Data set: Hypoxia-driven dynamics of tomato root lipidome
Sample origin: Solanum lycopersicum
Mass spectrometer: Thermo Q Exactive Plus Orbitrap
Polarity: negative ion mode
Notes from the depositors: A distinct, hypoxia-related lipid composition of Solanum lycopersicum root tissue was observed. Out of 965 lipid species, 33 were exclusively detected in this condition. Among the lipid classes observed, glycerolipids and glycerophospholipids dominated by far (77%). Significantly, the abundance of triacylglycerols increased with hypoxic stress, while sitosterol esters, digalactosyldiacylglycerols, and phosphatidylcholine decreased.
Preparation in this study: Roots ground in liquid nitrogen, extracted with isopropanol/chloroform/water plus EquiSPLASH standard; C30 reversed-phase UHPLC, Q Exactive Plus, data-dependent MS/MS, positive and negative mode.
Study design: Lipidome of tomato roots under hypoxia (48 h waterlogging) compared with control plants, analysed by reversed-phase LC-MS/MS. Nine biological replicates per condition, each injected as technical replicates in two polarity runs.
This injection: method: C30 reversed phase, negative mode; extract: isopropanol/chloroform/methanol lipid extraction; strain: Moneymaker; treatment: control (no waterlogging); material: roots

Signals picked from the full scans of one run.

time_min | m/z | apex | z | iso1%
5.05 | 101.9400 | 2.8e5 | - | -
5.05 | 102.9305 | 7.3e4 | - | -
5.08 | 386.1405 | 1.6e5 | 1 | 24
5.11 | 101.9400 | 2.7e5 | - | -
5.11 | 115.9149 | 7.4e4 | - | -
5.12 | 117.9177 | 2.9e5 | - | -
5.12 | 115.8787 | 7.4e4 | - | -
5.13 | 160.9344 | 6.5e4 | - | -
5.14 | 117.9350 | 5.1e5 | - | -
5.15 | 100.9245 | 4.5e5 | - | -
5.15 | 117.9177 | 3.3e5 | - | -
5.15 | 114.9327 | 3.1e5 | - | -
5.15 | 144.9282 | 8.7e4 | - | -
5.15 | 112.9884 | 7.5e4 | - | -
5.15 | 112.9450 | 7.5e4 | - | -
5.15 | 461.2470 | 7.3e4 | - | -
5.16 | 144.8653 | 7.4e4 | - | -
5.17 | 117.9350 | 5.2e5 | - | -
5.17 | 144.9169 | 8.9e4 | - | -
5.17 | 112.9804 | 7.1e4 | - | -
5.18 | 113.9249 | 5.3e5 | - | -
5.18 | 265.1443 | 7.2e4 | 1 | 29
5.19 | 133.9223 | 4.2e5 | - | -
5.19 | 101.9227 | 1.3e5 | - | -
5.19 | 117.9237 | 9.9e4 | - | -
5.19 | 115.9153 | 7.7e4 | - | -
5.19 | 301.9041 | 6.3e4 | - | -
5.20 | 100.9245 | 4.6e5 | - | -
5.20 | 115.9227 | 6.7e4 | - | -
5.24 | 193.9305 | 7.1e4 | - | -
5.25 | 145.0495 | 1.5e5 | - | -
5.28 | 257.9085 | 4.4e5 | - | -
5.28 | 101.9400 | 2.5e5 | - | -
5.28 | 147.9200 | 1.5e5 | - | -
5.32 | 144.9166 | 8.4e4 | - | -
5.36 | 114.9327 | 2.8e5 | - | -
5.37 | 117.9177 | 3.0e5 | - | -
5.37 | 448.1560 | 1.2e5 | - | -
5.37 | 200.8508 | 8.1e4 | - | -
5.38 | 303.8985 | 4.9e5 | - | -
